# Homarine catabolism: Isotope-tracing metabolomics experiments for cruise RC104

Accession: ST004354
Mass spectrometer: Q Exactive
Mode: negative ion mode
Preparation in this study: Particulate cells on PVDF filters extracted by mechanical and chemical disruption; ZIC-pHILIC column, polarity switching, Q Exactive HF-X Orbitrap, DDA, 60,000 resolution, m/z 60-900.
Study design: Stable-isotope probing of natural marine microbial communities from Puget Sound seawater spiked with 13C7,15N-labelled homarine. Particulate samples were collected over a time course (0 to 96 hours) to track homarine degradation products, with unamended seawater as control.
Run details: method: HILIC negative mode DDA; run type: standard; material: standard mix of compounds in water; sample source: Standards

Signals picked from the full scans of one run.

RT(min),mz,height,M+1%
20.80,219.0884,2.0e4,-
20.80,304.9205,1.9e4,-
20.80,61.0026,1.4e4,-
20.80,228.9276,1.3e4,-
20.80,268.9647,1.3e4,-
20.80,207.0883,1.2e4,-
20.83,121.0283,4.1e4,-
20.83,284.9422,2.0e4,-
20.83,96.0190,1.7e4,-
20.83,246.9124,1.4e4,-
20.83,256.9109,1.3e4,-
20.83,156.0405,1.3e4,-
20.83,212.3618,1.1e4,-
20.85,212.1314,3.5e4,-
20.85,211.9117,1.9e4,-
20.87,61.0167,5.3e4,-
20.87,225.0888,2.2e4,-
20.87,245.9135,1.8e4,-
20.87,139.0138,1.1e4,-
20.89,212.0172,3.0e4,-
20.89,276.9458,1.3e4,-
20.91,61.0256,1.8e4,-
20.91,293.1760,1.7e4,-
20.91,114.0548,1.5e4,-
20.91,273.9250,1.5e4,-
20.91,270.9408,1.2e4,-
20.91,237.1241,1.1e4,-
20.93,61.0136,1.3e4,-
20.93,61.0050,1.2e4,-
20.96,211.2805,3.5e4,-
20.98,266.9440,1.7e4,-
20.98,164.0568,1.6e4,-
20.98,137.0710,1.1e4,-
21.00,61.0169,7.0e4,-
21.00,188.9537,5.3e4,-
21.00,298.9033,1.4e4,-
21.00,103.0388,1.3e4,-
21.00,167.0453,1.2e4,-
21.03,121.0282,3.2e4,-
21.03,212.0252,1.6e4,-
21.03,109.0759,1.3e4,-
21.05,211.0620,1.4e4,-
21.09,121.0031,1.5e4,-
21.11,211.9126,1.3e4,-
21.13,96.0190,2.0e4,-
21.13,211.0732,1.9e4,-
21.13,237.0892,1.6e4,-
21.13,119.0432,1.3e4,-
21.15,200.9565,1.7e4,-
21.15,236.9143,1.4e4,-
21.17,149.0823,1.4e4,-
21.20,232.0837,2.6e4,-
21.20,242.1043,2.1e4,-
21.20,98.9656,2.1e4,-
21.20,112.0028,1.8e4,-
21.20,124.0586,1.8e4,-
21.20,188.0934,1.7e4,-
21.20,160.9639,1.4e4,-
21.20,108.0321,1.3e4,-
21.22,272.9484,1.4e4,-
21.22,61.0084,1.4e4,-
21.22,218.1044,1.2e4,-
21.24,208.9407,4.6e4,-
21.24,61.0256,1.9e4,-
21.24,61.0364,1.6e4,-
21.24,252.9428,1.4e4,-
21.24,76.9811,1.3e4,-
21.24,172.0701,1.2e4,-
21.24,130.0499,1.1e4,-
21.27,211.2804,4.0e4,-
21.29,83.0319,1.8e4,-
21.29,163.0697,1.7e4,-
21.29,158.9078,1.5e4,-
21.29,179.0930,1.4e4,-
21.29,273.9250,1.2e4,-
21.31,164.0820,4.1e4,-
21.31,225.0889,2.7e4,-
21.31,199.0731,2.0e4,-
21.31,96.0442,1.9e4,-
21.31,109.0031,1.9e4,-
21.31,180.0407,1.9e4,-
21.31,160.0701,1.7e4,-
21.31,170.0464,1.5e4,-
21.31,103.9977,1.5e4,-
21.31,108.0272,1.5e4,-
21.31,92.0129,1.4e4,-
21.31,211.0620,1.4e4,-
21.33,61.0168,6.9e4,-
21.33,235.1210,1.7e4,-
21.33,234.0993,1.7e4,-
21.33,61.0264,1.3e4,-
21.33,163.0504,1.3e4,-
21.35,61.0025,2.3e4,-
21.35,146.0965,1.9e4,-
21.35,256.2362,1.9e4,-
21.35,215.0822,1.5e4,-
21.35,199.1697,1.4e4,-
21.35,110.0364,1.2e4,-
21.37,245.9136,2.2e4,-
21.37,160.9091,2.0e4,-
21.37,206.1624,1.8e4,-
21.37,134.0542,1.3e4,-
21.37,211.9171,1.2e4,-
21.39,61.1152,2.8e4,-
21.39,88.0027,1.4e4,-
21.42,156.9074,4.4e4,-
21.42,61.0361,4.1e4,-
21.42,114.9851,2.3e4,-
21.44,265.9101,2.1e4,-
21.44,121.9392,1.2e4,-
21.46,143.0352,2.4e4,-
21.46,153.0659,2.0e4,-
21.46,181.0723,1.8e4,-
21.46,107.0602,1.8e4,-
21.48,212.0178,3.1e4,-
21.51,253.9024,2.3e4,-
21.51,61.0045,1.4e4,-
21.56,126.0661,1.6e4,-
21.56,181.9581,1.3e4,-
21.57,190.9424,2.3e4,-
21.57,160.9639,2.2e4,-
21.57,246.0995,2.1e4,-
21.57,152.0819,2.1e4,-
21.57,108.0321,2.0e4,-
21.57,124.0141,2.0e4,-
21.57,110.0711,1.4e4,-
21.57,80.0241,1.1e4,-
21.59,284.2676,1.7e4,-
21.59,98.9478,1.7e4,-
21.59,171.1382,1.5e4,-
21.59,92.9661,1.4e4,-
21.59,194.9641,1.2e4,-
21.61,203.9284,2.2e4,-
21.61,162.9592,2.1e4,-
21.61,157.0107,1.8e4,-
21.63,61.0166,6.2e4,-
21.63,155.0354,2.8e4,-
21.63,255.0998,2.7e4,-
21.63,116.0340,2.6e4,-
21.63,123.0664,2.4e4,-
21.63,220.0836,1.8e4,-
21.63,206.0679,1.5e4,-
21.63,244.0837,1.5e4,-
21.63,204.0520,1.3e4,-
21.63,76.9811,1.2e4,-
21.66,61.9980,2.8e4,-
21.66,182.9549,1.8e4,-
21.66,133.9436,1.4e4,-
21.68,212.1312,3.1e4,-
21.68,211.9171,2.2e4,-
21.68,212.2374,1.9e4,-
21.68,189.0411,1.8e4,-
21.68,98.9656,1.7e4,-
21.70,211.0732,2.1e4,-
21.70,170.0464,1.9e4,-
21.70,139.0138,1.8e4,-
21.70,218.1043,1.8e4,-
21.70,195.0880,1.6e4,-
21.70,274.9218,1.5e4,-
21.70,266.9441,1.5e4,-
21.70,242.1044,1.3e4,-
21.70,237.1239,1.2e4,-
21.70,117.0908,1.1e4,-
21.73,121.0589,2.2e4,-
21.73,212.0256,1.4e4,-
21.73,237.0890,1.4e4,-
21.73,61.0200,1.4e4,-
21.73,119.0432,1.3e4,-
21.75,211.2798,3.1e4,-
21.75,234.9324,2.1e4,-
21.75,138.9132,1.2e4,-
21.77,106.0479,2.0e4,-
21.77,71.0125,1.6e4,-
21.77,163.0504,1.3e4,-
21.80,143.0451,2.5e4,-
21.80,178.0726,1.6e4,-
21.80,80.0241,1.4e4,-
21.80,132.0294,1.3e4,-
21.80,107.0602,1.3e4,-
21.81,61.0256,1.6e4,-
21.81,212.1230,1.5e4,-
21.81,240.0888,1.5e4,-
21.81,172.9162,1.3e4,-
21.81,129.0447,1.2e4,-
21.84,147.0190,2.0e4,-
21.84,119.0477,1.4e4,-
21.84,215.0822,1.3e4,-
21.84,122.0541,1.1e4,-
21.85,143.0703,1.7e4,-
21.85,156.9385,1.7e4,-
21.85,134.0542,1.5e4,-
21.85,211.9118,1.5e4,-
21.85,103.9977,1.3e4,-
21.88,146.0543,4.0e4,-
21.88,118.0035,2.6e4,-
21.88,103.0289,1.4e4,-
21.88,153.0408,1.1e4,-
21.90,194.0564,1.7e4,-
21.90,158.0544,1.6e4,-
21.90,61.0042,1.5e4,-
21.90,215.0570,1.3e4,-
21.95,211.2802,3.5e4,-
21.97,253.9025,1.7e4,-
21.97,99.0076,1.1e4,-
21.97,154.0248,1.1e4,-
21.99,293.1759,1.3e4,-
22.01,252.9551,1.9e4,-
22.01,230.9671,1.4e4,-
22.01,284.9422,1.3e4,-
22.01,146.0965,1.3e4,-
22.01,237.1239,1.2e4,-
22.01,227.0574,1.1e4,-
22.03,229.0840,1.8e4,-
22.03,212.0257,1.6e4,-
22.03,234.9326,1.4e4,-
22.03,157.0861,1.2e4,-
22.05,212.2373,2.6e4,-
22.05,186.0666,2.2e4,-
22.05,124.0586,1.7e4,-
22.05,211.9123,1.7e4,-
22.05,119.0477,1.6e4,-
22.05,96.0272,1.4e4,-
22.05,145.0397,1.3e4,-
22.08,194.9517,2.5e4,-
22.08,295.8872,1.3e4,-
22.10,193.9636,1.6e4,-
22.10,322.9184,1.3e4,-
22.10,254.9191,1.2e4,-
22.12,121.0032,1.8e4,-
22.12,188.0934,1.7e4,-
22.12,149.0823,1.6e4,-
22.12,149.0711,1.5e4,-
22.12,245.9136,1.5e4,-
22.12,71.0125,1.2e4,-
22.14,61.0057,1.9e4,-
22.16,173.0825,6.5e4,-
22.16,108.0272,1.7e4,-
22.16,147.0190,1.5e4,-
22.16,206.0679,1.4e4,-
22.16,165.0661,1.3e4,-
22.16,213.0978,1.3e4,-
22.16,134.0542,1.1e4,-
22.18,142.0400,3.1e4,-
22.18,152.0820,1.4e4,-
22.18,274.9217,1.2e4,-
22.18,234.0992,1.2e4,-
22.20,170.0464,1.8e4,-
22.20,228.9399,1.4e4,-
22.20,190.0809,1.4e4,-
22.22,61.0024,2.0e4,-
22.22,262.9140,1.4e4,-
22.22,94.9858,1.3e4,-
22.22,109.0225,1.1e4,-
22.25,136.0142,1.9e4,-
22.25,106.0328,1.8e4,-
22.25,122.0429,1.6e4,-
22.25,114.0548,1.5e4,-
22.25,61.0209,1.4e4,-
22.25,218.1045,1.3e4,-
22.25,138.0379,1.3e4,-
22.25,126.0550,1.2e4,-
22.27,131.0433,1.9e4,-
22.27,237.0892,1.6e4,-
22.27,240.9370,1.5e4,-
22.27,182.9549,1.5e4,-
22.27,221.1542,1.3e4,-
22.27,172.0702,1.2e4,-
22.27,155.9993,1.2e4,-
22.29,292.9233,2.1e4,-
22.29,174.0413,1.5e4,-
22.29,103.0289,1.5e4,-
22.29,192.9754,1.4e4,-
22.29,229.0730,1.3e4,-
22.31,80.0105,3.4e4,-
22.31,346.8770,1.5e4,-
22.31,230.0681,1.5e4,-
22.31,192.0885,1.4e4,-
22.31,103.0388,1.1e4,-
22.34,141.0004,6.5e4,-
22.34,206.1625,1.7e4,-
22.34,112.0140,1.1e4,-
22.38,212.1318,3.3e4,-
22.38,253.9025,2.0e4,-
22.38,119.0477,1.5e4,-
22.38,61.9921,1.5e4,-
22.38,211.9172,1.5e4,-
22.38,265.9098,1.3e4,-
22.38,273.9251,1.2e4,-
22.40,149.0540,3.9e4,-
22.40,255.0999,2.4e4,-
22.40,137.0710,2.3e4,-
22.40,106.0473,2.0e4,-
22.40,108.0321,1.9e4,-
22.40,80.0242,1.8e4,-
22.40,82.0479,1.7e4,-
22.40,242.1045,1.7e4,-
22.40,188.0935,1.6e4,-
22.40,154.0249,1.6e4,-
22.40,131.0604,1.5e4,-
22.40,254.9191,1.3e4,-
22.42,262.9130,1.4e4,-
22.42,172.0702,1.3e4,-
22.42,134.0543,1.2e4,-
22.44,212.8733,4.6e4,-
22.44,94.9975,1.1e4,-
22.46,174.9647,5.1e4,-
22.46,96.0316,1.8e4,-
22.46,143.0704,1.5e4,-
22.46,110.0711,1.3e4,-
22.48,96.9762,4.0e4,-
22.48,245.9137,1.9e4,-
22.48,258.0997,1.8e4,-
22.48,262.9076,1.3e4,-
22.48,231.0883,1.2e4,-
22.51,146.0965,1.7e4,-
22.53,212.0164,3.0e4,-
22.53,98.9656,1.5e4,-
22.55,211.2801,4.6e4,-
22.55,203.9284,2.7e4,-
22.55,239.9494,1.1e4,-
22.57,61.0170,6.4e4,-
22.57,135.0301,5.5e4,-
22.57,266.9442,1.9e4,-
22.57,215.0822,1.5e4,-
22.57,149.0823,1.4e4,-
22.57,304.9205,1.3e4,-
22.60,215.0932,2.1e4,-
22.60,103.0289,1.3e4,-
22.60,274.9218,1.2e4,-
22.62,212.0182,2.9e4,-
22.62,119.0477,1.7e4,-
22.62,170.0463,1.6e4,-
22.62,144.0193,1.5e4,-
22.62,199.1697,1.3e4,-
22.63,61.0060,1.2e4,-
22.66,121.0589,2.2e4,-
22.66,268.9646,1.2e4,-
22.68,240.9370,1.8e4,-
22.68,157.0107,1.6e4,-
22.68,209.0675,1.6e4,-
22.71,105.9347,1.8e4,-
22.71,218.1044,1.5e4,-
22.71,103.0137,1.3e4,-
22.73,106.9424,4.1e4,-
22.73,212.1320,3.0e4,-
22.73,166.9566,1.7e4,-
22.75,252.9552,1.9e4,-
22.75,114.9851,1.4e4,-
22.75,212.1233,1.3e4,-
22.77,212.0179,2.9e4,-
22.77,61.0026,1.8e4,-
22.77,61.0036,1.6e4,-
22.77,227.0574,1.6e4,-
22.77,286.9308,1.2e4,-
22.80,212.9623,2.6e4,-
22.80,126.0661,1.9e4,-
22.82,107.0368,4.4e4,-
22.82,211.2799,3.7e4,-
22.82,156.0405,2.7e4,-
22.82,155.0354,2.4e4,-
22.82,149.0710,2.4e4,-
22.82,122.0542,2.3e4,-
22.82,229.0841,2.2e4,-
22.82,158.0544,2.1e4,-
22.82,124.0586,2.0e4,-
22.82,165.0491,2.0e4,-
22.82,147.0189,1.5e4,-
22.82,103.0289,1.5e4,-
22.82,217.0840,1.5e4,-
22.82,242.1046,1.4e4,-
22.82,94.9976,1.4e4,-
22.82,194.9640,1.2e4,-
22.84,212.8733,3.6e4,-
22.84,106.0479,2.6e4,-
22.84,243.0998,2.4e4,-
22.84,240.0889,2.3e4,-
22.84,108.0321,2.0e4,-
22.84,149.0823,2.0e4,-
22.84,93.0194,1.9e4,-
22.84,230.0681,1.9e4,-
22.84,199.0731,1.8e4,-
22.84,211.0733,1.7e4,-
22.84,61.0097,1.5e4,-
22.84,195.0517,1.4e4,-
22.84,61.0058,1.3e4,-
22.84,106.0328,1.3e4,-
22.84,136.0394,1.3e4,-
22.84,111.0381,1.2e4,-
22.84,82.0479,1.1e4,-
22.86,232.9557,2.1e4,-
22.86,123.0665,2.1e4,-
22.86,172.0701,1.5e4,-
22.86,160.0701,1.4e4,-
22.88,61.0257,2.3e4,-
22.88,192.9754,1.9e4,-
22.88,292.9234,1.9e4,-
22.88,200.9567,1.6e4,-
22.88,226.9513,1.5e4,-
22.88,126.0379,1.2e4,-
22.90,212.1319,3.0e4,-
